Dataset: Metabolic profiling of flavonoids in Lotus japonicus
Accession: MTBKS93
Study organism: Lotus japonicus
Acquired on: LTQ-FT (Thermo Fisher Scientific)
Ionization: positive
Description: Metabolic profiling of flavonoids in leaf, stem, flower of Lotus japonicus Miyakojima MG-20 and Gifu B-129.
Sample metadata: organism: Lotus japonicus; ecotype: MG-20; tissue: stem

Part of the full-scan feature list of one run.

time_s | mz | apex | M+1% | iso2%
1850 | 465.0612 | 3.2e4 | - | -
1850 | 452.0635 | 3.1e4 | - | -
1850 | 986.4910 | 3.0e4 | 111 | -
1850 | 961.4251 | 2.8e4 | 62 | -
1850 | 376.0343 | 2.6e4 | - | -
1850 | 378.0313 | 2.4e4 | - | -
1851 | 372.1194 | 6.3e4 | 36 | -
1851 | 548.1894 | 5.9e4 | 50 | -
1851 | 758.1980 | 5.3e4 | 52 | -
1851 | 749.2503 | 4.2e4 | 32 | -
1851 | 724.2595 | 3.9e4 | 50 | -
1851 | 771.1950 | 2.8e4 | 37 | -
1851 | 757.3537 | 2.4e4 | - | -
1851 | 398.2040 | 2.3e4 | - | -
1851 | 560.1728 | 2.0e4 | - | -
1852 | 250.2104 | 5.2e4 | - | -
1852 | 422.2405 | 2.0e4 | - | -
1854 | 405.2137 | 2.3e4 | - | -
1854 | 381.0372 | 2.6e4 | - | -
1856 | 857.2405 | 3.7e4 | 40 | -
1856 | 763.3409 | 2.9e4 | - | -
1857 | 250.2104 | 4.7e4 | - | -
1859 | 725.2539 | 2.1e4 | - | -
1859 | 743.2651 | 2.0e4 | - | -
1861 | 363.6069 | 2.1e4 | 32 | -
1861 | 760.2914 | 1.9e4 | 52 | -
1862 | 749.1943 | 8.4e4 | 34 | -
1862 | 261.1319 | 2.9e4 | - | -
1863 | 305.1584 | 2.6e4 | - | -
1863 | 424.1096 | 2.1e4 | - | -
1864 | 272.1925 | 6.2e4 | - | -
1866 | 843.2604 | 5.2e4 | 45 | -
1866 | 261.1319 | 2.9e4 | - | -
1869 | 406.2453 | 8.5e4 | 20 | -
1869 | 389.2187 | 6.2e4 | 20 | -
1869 | 284.2079 | 4.7e4 | - | -
1869 | 434.1676 | 3.8e4 | - | -
1869 | 411.2007 | 4.5e4 | 21 | -
1869 | 399.1304 | 1.9e4 | - | -
1871 | 252.2179 | 1.0e5 | - | -
1872 | 328.2343 | 3.3e4 | - | -
1874 | 446.1676 | 6.7e4 | 23 | -
1874 | 250.2103 | 4.4e4 | - | -
1874 | 451.1231 | 3.8e4 | - | -
1874 | 411.1304 | 3.5e4 | 19 | -
1874 | 609.1479 | 3.3e4 | 39 | -
1876 | 284.2079 | 4.6e4 | - | -
1878 | 392.0759 | 4.4e4 | 15 | 30
1879 | 267.2370 | 3.8e4 | - | -
1881 | 252.2179 | 1.1e5 | - | -
1881 | 261.1319 | 2.9e4 | - | -
1883 | 295.2684 | 7.3e4 | - | -
1883 | 294.2605 | 2.2e4 | - | -
1885 | 272.1924 | 6.0e4 | - | -
1885 | 267.2369 | 3.5e4 | - | -
1886 | 633.1458 | 3.7e4 | 41 | -
1886 | 261.1319 | 2.9e4 | - | -
1887 | 924.2827 | 2.1e4 | 37 | -
1888 | 451.1255 | 5.1e4 | 22 | -
1888 | 345.1458 | 2.8e4 | - | -
1888 | 865.2423 | 2.0e4 | - | -
1889 | 843.2602 | 8.2e4 | 37 | 10
1891 | 363.1566 | 1.2e5 | 18 | -
1891 | 272.1924 | 6.0e4 | - | -
1891 | 376.0341 | 2.4e4 | - | -
1892 | 252.2179 | 1.0e5 | - | -
1893 | 250.2104 | 5.4e4 | - | -
1893 | 284.2079 | 4.6e4 | - | -
1893 | 579.1739 | 2.4e4 | - | -
1894 | 295.2684 | 8.0e4 | 9 | -
1895 | 557.2005 | 7.9e4 | 21 | -
1896 | 562.1558 | 3.9e4 | 26 | -
1897 | 378.1200 | 5.5e4 | 19 | -
1897 | 540.1737 | 3.2e4 | 26 | -
1897 | 305.1583 | 2.8e4 | - | -
1898 | 510.1816 | 1.1e5 | 23 | -
1899 | 287.0707 | 3.6e4 | - | -
1899 | 672.2531 | 2.3e4 | 32 | -
1899 | 739.2485 | 2.2e4 | 43 | -
1900 | 294.2606 | 2.2e4 | - | -
1900 | 774.2859 | 2.0e4 | 41 | -
1901 | 637.2160 | 3.3e4 | 34 | -
1901 | 261.1319 | 3.2e4 | - | -
1903 | 287.0707 | 5.1e4 | - | -
1903 | 727.2117 | 2.2e4 | 43 | -
1905 | 271.1854 | 2.0e4 | - | -
1907 | 252.2179 | 1.1e5 | - | -
1908 | 633.1459 | 8.3e4 | 34 | -
1908 | 272.1925 | 6.2e4 | 8 | -
1908 | 524.1611 | 2.0e4 | - | -
1908 | 305.5825 | 2.0e4 | 24 | -
1909 | 366.0855 | 2.1e4 | 39 | -
1913 | 718.2955 | 2.3e4 | 40 | -
1913 | 714.2643 | 5.5e4 | 31 | -
1913 | 683.2584 | 5.1e4 | 31 | -
1913 | 719.2197 | 3.4e4 | 32 | -
1913 | 411.1417 | 3.3e4 | - | -
1916 | 295.2684 | 8.1e4 | 8 | -
1916 | 415.1254 | 7.4e4 | 19 | -
1916 | 482.1866 | 2.9e4 | - | -
1917 | 437.1074 | 2.2e4 | - | -
1917 | 799.2337 | 2.0e4 | 44 | -
1919 | 503.3087 | 2.0e4 | - | -
1920 | 525.2907 | 7.2e4 | 21 | -
1920 | 548.3668 | 6.8e4 | 24 | -
1922 | 557.2005 | 5.5e4 | 26 | -
1922 | 294.2611 | 2.4e4 | - | -
1922 | 378.0311 | 2.2e4 | 23 | 39
1923 | 475.1733 | 1.0e5 | 24 | -
1923 | 295.2684 | 8.2e4 | - | -
1923 | 562.1558 | 3.1e4 | 34 | -
1923 | 432.1520 | 3.0e4 | - | -
1923 | 540.1738 | 2.2e4 | - | -
1925 | 378.1200 | 4.0e4 | 17 | -
1925 | 271.1854 | 1.9e4 | - | -
1929 | 757.2222 | 5.0e4 | 34 | -
1932 | 271.1854 | 2.0e4 | - | -
1935 | 363.1565 | 1.1e5 | 18 | -
1935 | 250.2104 | 5.2e4 | - | -
1935 | 380.1832 | 2.2e4 | - | -
1937 | 252.2179 | 1.0e5 | - | -
1938 | 475.2195 | 3.8e4 | 24 | -
1940 | 267.2369 | 3.7e4 | - | -
1941 | 1065.3149 | 2.5e4 | 48 | -
1943 | 295.2684 | 7.1e4 | - | -
1944 | 305.1583 | 2.5e4 | - | -
1947 | 589.1948 | 5.6e4 | 31 | -
1947 | 923.2857 | 2.6e4 | 54 | -
1948 | 918.3303 | 4.7e4 | 47 | -
1948 | 721.2381 | 2.8e4 | 35 | -
1948 | 378.0310 | 2.2e4 | - | -
1949 | 252.2179 | 1.0e5 | - | -
1949 | 261.1319 | 3.1e4 | - | -
1951 | 305.1583 | 2.6e4 | - | -
1951 | 784.2706 | 2.2e4 | 38 | -
1953 | 252.2179 | 1.1e5 | - | -
1955 | 261.1320 | 2.8e4 | - | -
1956 | 250.2104 | 4.8e4 | - | -
1956 | 607.2052 | 3.7e4 | 28 | -
1956 | 642.2426 | 2.0e4 | 38 | -
1958 | 284.2079 | 4.3e4 | - | -
1958 | 457.2089 | 4.1e4 | 25 | -
1958 | 497.2016 | 3.1e4 | 27 | -
1958 | 814.2814 | 2.8e4 | 45 | -
1958 | 514.2209 | 2.3e4 | 34 | -
1959 | 252.2179 | 1.0e5 | - | -
1959 | 492.2462 | 5.5e4 | 20 | -
1959 | 635.2004 | 2.2e4 | - | -
1961 | 294.2610 | 2.2e4 | - | -
1962 | 272.1924 | 6.1e4 | - | -
1962 | 513.1991 | 3.7e4 | 21 | -
1963 | 548.2364 | 1.2e5 | 26 | -
1963 | 553.1918 | 7.3e4 | 26 | -
1964 | 393.1771 | 4.2e4 | 17 | -
1964 | 922.2669 | 3.3e4 | 39 | -
1964 | 623.2004 | 3.2e4 | 31 | -
1964 | 305.1583 | 2.3e4 | - | -
1964 | 619.2055 | 2.1e4 | 26 | -
1965 | 410.2038 | 2.6e4 | - | -
1967 | 551.2149 | 1.1e5 | 27 | -
1967 | 586.2523 | 5.1e4 | 25 | -
1968 | 591.2078 | 3.6e4 | 36 | -
1969 | 494.1502 | 3.0e4 | - | -
1970 | 250.2103 | 4.7e4 | - | -
1971 | 568.2054 | 5.7e4 | 27 | -
1971 | 357.1195 | 1.9e4 | - | -
1972 | 267.2371 | 3.7e4 | - | -
1972 | 585.2321 | 2.4e4 | 29 | -
1973 | 540.6149 | 2.6e4 | - | -
1973 | 914.2622 | 2.4e4 | 44 | -
1975 | 295.2685 | 7.9e4 | 9 | -
1976 | 284.2079 | 4.2e4 | - | -
1976 | 757.2228 | 2.5e4 | - | -
1977 | 252.2180 | 1.0e5 | - | -
1977 | 550.2158 | 2.7e4 | - | -
1978 | 515.1785 | 3.5e4 | 23 | -
1978 | 555.1713 | 2.6e4 | - | -
1979 | 378.0311 | 2.3e4 | - | -
1979 | 497.1290 | 2.0e4 | - | -
1980 | 467.1183 | 9.7e4 | 20 | -
1980 | 697.2019 | 3.0e4 | 28 | -
1980 | 553.0561 | 2.9e4 | - | -
1980 | 492.1737 | 2.8e4 | - | -
1980 | 703.2626 | 2.1e4 | - | -
1981 | 261.1319 | 3.4e4 | - | -
1982 | 475.1470 | 9.5e4 | 24 | -
1982 | 539.1264 | 2.1e4 | 53 | -
1983 | 564.3622 | 1.1e5 | 22 | -
1983 | 581.1535 | 6.6e4 | 24 | -
1983 | 592.3937 | 3.7e4 | 28 | -
1983 | 569.3177 | 3.6e4 | 30 | -
1983 | 1061.2840 | 2.5e4 | 53 | -
1983 | 744.2757 | 2.0e4 | 39 | -
1984 | 272.1925 | 6.6e4 | 11 | -
1984 | 250.2104 | 5.1e4 | - | -
1984 | 709.2385 | 4.4e4 | 44 | -
1984 | 284.2081 | 4.1e4 | - | -
1984 | 349.5581 | 1.9e4 | - | -
1985 | 1189.3354 | 8.9e4 | 57 | 26
1985 | 300.2029 | 2.4e4 | - | -
1986 | 297.5847 | 1.2e5 | 23 | -
1986 | 297.5863 | 9.2e4 | 29 | -
1986 | 614.1430 | 6.0e4 | 59 | -
1986 | 297.5822 | 3.7e4 | 29 | -
1986 | 298.0869 | 3.4e4 | - | -
1986 | 626.1262 | 3.1e4 | 64 | -
1986 | 622.1290 | 2.0e4 | - | -
1986 | 250.2104 | 5.1e4 | - | -
1986 | 911.2266 | 2.5e4 | 104 | -
1986 | 477.1992 | 2.1e4 | - | -
1987 | 358.0882 | 4.8e4 | - | -
1987 | 697.1654 | 2.5e4 | 40 | -
1987 | 627.1239 | 2.2e4 | 54 | -
1988 | 564.1742 | 9.0e4 | 20 | -
1989 | 540.1925 | 3.3e4 | - | -
1990 | 284.2079 | 4.3e4 | - | -
1990 | 378.0312 | 2.4e4 | - | -
1990 | 769.2806 | 2.0e4 | - | -
1992 | 607.2054 | 5.5e4 | 33 | -
1992 | 252.0876 | 3.9e4 | - | -
1992 | 562.2158 | 2.9e4 | - | -
1992 | 642.2427 | 2.5e4 | 38 | -
1993 | 267.2370 | 3.6e4 | - | -
1994 | 252.0876 | 9.9e4 | - | -
1994 | 287.0708 | 4.4e4 | - | -
1994 | 357.1171 | 4.3e4 | - | -
1995 | 352.1617 | 7.6e4 | 17 | -
1996 | 252.2179 | 1.0e5 | - | -
1997 | 378.1312 | 3.6e4 | 24 | -
1997 | 261.1319 | 2.9e4 | - | -
1998 | 267.2370 | 3.8e4 | - | -
1998 | 623.2003 | 2.0e4 | - | -
1999 | 589.1945 | 7.4e4 | 31 | -
1999 | 786.2855 | 3.5e4 | 41 | -
1999 | 309.0528 | 2.0e4 | - | -
2000 | 287.0708 | 6.3e4 | - | -
2000 | 284.2078 | 4.2e4 | - | -
2000 | 503.1684 | 2.5e4 | - | -
2000 | 328.2344 | 3.2e4 | - | -
2000 | 480.1708 | 2.5e4 | 26 | -
2000 | 665.1744 | 2.1e4 | - | -
2000 | 791.2412 | 2.0e4 | - | -
2000 | 304.0974 | 2.0e4 | - | -
2008 | 284.2079 | 4.3e4 | - | -
2008 | 470.3592 | 3.4e4 | - | -
2010 | 681.2801 | 3.2e4 | 34 | -
2012 | 615.2428 | 2.1e4 | - | -
2013 | 252.2179 | 1.1e5 | - | -
2013 | 540.9493 | 2.0e4 | - | -
2014 | 357.1171 | 3.4e4 | 18 | -
2014 | 436.1622 | 2.8e4 | - | -
2014 | 376.0341 | 2.7e4 | - | -
2014 | 378.0310 | 2.4e4 | - | -
2015 | 352.1616 | 4.8e4 | 12 | -
2015 | 271.1853 | 2.0e4 | - | -
2017 | 252.2179 | 1.0e5 | - | -
2017 | 267.2370 | 3.8e4 | - | -
2017 | 679.2268 | 2.3e4 | 38 | -
2019 | 261.1319 | 2.5e4 | - | -
2019 | 271.1854 | 2.3e4 | - | -
2019 | 970.3248 | 2.1e4 | - | -
2019 | 555.2210 | 2.0e4 | - | -
2020 | 294.2598 | 2.3e4 | - | -
2021 | 250.2104 | 5.0e4 | - | -
2022 | 252.2179 | 1.1e5 | - | -
2022 | 295.2684 | 8.0e4 | - | -
2022 | 769.2804 | 2.6e4 | 35 | -
2026 | 252.2180 | 1.1e5 | 16 | -
2026 | 393.1773 | 4.3e4 | 28 | -
2026 | 376.0340 | 2.4e4 | - | -
2026 | 410.2041 | 1.9e4 | - | -
2027 | 506.3671 | 2.0e4 | - | -
2028 | 272.1924 | 6.2e4 | - | -
2028 | 294.2614 | 2.8e4 | - | -
2028 | 261.1319 | 3.2e4 | - | -
2028 | 300.2029 | 2.3e4 | - | -
2029 | 614.1432 | 9.1e4 | 64 | -
2029 | 358.0882 | 5.5e4 | 41 | -
2029 | 622.1292 | 3.5e4 | - | -
2031 | 284.2079 | 4.3e4 | - | -
2031 | 628.1242 | 2.6e4 | - | -
2031 | 367.1617 | 5.6e4 | 24 | -
2031 | 626.1265 | 5.3e4 | 70 | -
2031 | 389.1438 | 3.4e4 | - | -
2032 | 252.2180 | 1.1e5 | - | -
2032 | 298.0865 | 8.5e4 | - | -
2032 | 674.1350 | 2.5e4 | - | -
2033 | 297.5822 | 6.5e4 | 36 | -
2033 | 384.1883 | 5.3e4 | - | -
2033 | 376.0343 | 2.7e4 | - | -
2033 | 349.1510 | 1.9e4 | - | -
2034 | 911.2265 | 6.9e4 | 91 | -
2034 | 540.1930 | 5.6e4 | 31 | -
2034 | 261.1319 | 3.2e4 | - | -
2034 | 923.2101 | 2.3e4 | 72 | -
2035 | 284.2081 | 4.3e4 | - | -
2035 | 627.6263 | 3.2e4 | - | -
2035 | 622.6310 | 2.2e4 | - | -
2036 | 640.2277 | 2.6e4 | - | -
2036 | 703.0896 | 2.3e4 | 37 | -
2037 | 287.0709 | 3.4e4 | - | -
2038 | 250.2105 | 5.6e4 | - | -
2039 | 284.2080 | 4.3e4 | - | -
2040 | 387.2032 | 4.6e4 | - | -
2040 | 636.4201 | 2.1e4 | - | -
2040 | 613.3441 | 2.9e4 | - | -
2040 | 378.0312 | 2.4e4 | - | -
2041 | 608.3888 | 6.5e4 | 29 | -
2041 | 510.1598 | 2.6e4 | - | -
2042 | 252.2180 | 1.1e5 | - | -
2042 | 295.2685 | 7.7e4 | - | -
2042 | 586.2561 | 2.7e4 | - | -
2046 | 284.2079 | 4.0e4 | - | -
2049 | 880.3110 | 2.2e4 | 36 | -
2050 | 272.1925 | 7.0e4 | - | -
2051 | 252.2179 | 1.1e5 | - | -
2051 | 295.2684 | 7.5e4 | - | -
2051 | 271.1854 | 2.1e4 | - | -
2052 | 295.0936 | 7.9e4 | - | -
2053 | 284.2079 | 3.5e4 | - | -
2054 | 321.1459 | 8.7e4 | 17 | -
2054 | 628.2021 | 5.5e4 | 31 | -
2054 | 586.2563 | 5.1e4 | 20 | -
2054 | 647.1621 | 2.0e4 | - | -
2055 | 595.1540 | 2.5e4 | 41 | -
2056 | 655.1911 | 2.9e4 | - | -
2056 | 330.0657 | 2.6e4 | - | -
2056 | 973.3891 | 2.3e4 | 57 | -
2057 | 252.2180 | 1.1e5 | - | -
2057 | 250.2104 | 5.6e4 | - | -
2057 | 672.2217 | 4.0e4 | - | -
2057 | 284.2080 | 4.0e4 | - | -
2057 | 551.2153 | 2.3e4 | - | -
2058 | 947.3373 | 9.4e4 | 46 | 14
2058 | 366.6142 | 6.4e4 | 34 | -
2058 | 317.6191 | 5.5e4 | 28 | -
2058 | 261.1319 | 4.0e4 | - | -
2058 | 699.2843 | 3.6e4 | 34 | -
2058 | 376.0342 | 2.9e4 | - | -
2058 | 297.5853 | 2.6e4 | 27 | -
2058 | 335.1384 | 2.1e4 | - | -
2058 | 1189.3353 | 2.1e4 | 60 | -
2059 | 317.6206 | 4.6e4 | 34 | -
2060 | 761.1680 | 4.4e4 | 40 | 60
2060 | 455.1935 | 2.8e4 | - | -
2060 | 672.7232 | 2.2e4 | 42 | -
2060 | 387.1276 | 2.0e4 | 58 | -
2061 | 510.2208 | 5.3e4 | 24 | -
2061 | 515.1763 | 3.3e4 | - | -
2062 | 493.1941 | 1.2e5 | 23 | 41
2062 | 490.2308 | 8.1e4 | 23 | -
2065 | 300.2030 | 2.6e4 | - | -
2066 | 272.1924 | 6.3e4 | - | -
2066 | 284.2079 | 3.8e4 | - | -
2066 | 915.3565 | 2.0e4 | 43 | -
2070 | 428.1683 | 1.1e5 | 17 | -
2070 | 433.1238 | 7.1e4 | 22 | -
2070 | 497.2017 | 2.9e4 | - | -
2070 | 514.0824 | 2.9e4 | 23 | 63
2070 | 850.3003 | 2.2e4 | 57 | -
2071 | 492.2463 | 4.8e4 | 19 | -
2072 | 252.2180 | 1.0e5 | - | -
2074 | 564.2680 | 2.0e4 | - | -
2076 | 625.1798 | 7.1e4 | - | -
2076 | 547.2412 | 7.0e4 | 27 | -
2076 | 514.2210 | 2.7e4 | - | -
2076 | 305.1584 | 2.7e4 | - | -
2076 | 271.1853 | 2.0e4 | - | -
2077 | 295.2685 | 7.6e4 | - | -
2077 | 933.2725 | 3.1e4 | 42 | -
2080 | 267.2370 | 3.6e4 | - | -
2082 | 282.5793 | 5.5e4 | 22 | -
2082 | 1129.3133 | 3.8e4 | 56 | 26
2082 | 343.0828 | 3.2e4 | - | -
2082 | 584.1319 | 3.2e4 | 66 | -
2082 | 1151.2948 | 2.8e4 | 72 | -
2084 | 282.5802 | 5.2e4 | 23 | -
2086 | 446.1678 | 4.4e4 | 17 | -
2087 | 595.1690 | 4.7e4 | 31 | -
2087 | 559.2051 | 3.2e4 | - | -
2087 | 451.1232 | 2.4e4 | - | -
2088 | 576.2320 | 3.5e4 | - | -
2090 | 705.2407 | 4.3e4 | 33 | -
2090 | 665.2479 | 4.1e4 | 34 | -
2091 | 681.2806 | 8.9e4 | 35 | -
2091 | 371.1506 | 7.0e4 | 23 | -
2091 | 473.2040 | 4.8e4 | 21 | -
2092 | 700.2852 | 6.8e4 | 34 | -
2093 | 757.2594 | 7.3e4 | 31 | -
2093 | 774.2864 | 6.7e4 | 32 | -
2093 | 652.4153 | 4.2e4 | 25 | -
2094 | 419.1720 | 2.4e4 | - | -
2094 | 681.1708 | 2.2e4 | - | -
2095 | 250.2104 | 5.2e4 | - | -
2095 | 779.2417 | 3.2e4 | 39 | -
2095 | 831.1951 | 2.6e4 | 32 | 65
2095 | 566.2839 | 5.5e4 | 24 | -
2095 | 284.2079 | 4.7e4 | - | -
2095 | 300.2029 | 2.4e4 | - | -
2096 | 791.2630 | 1.0e5 | 32 | 8
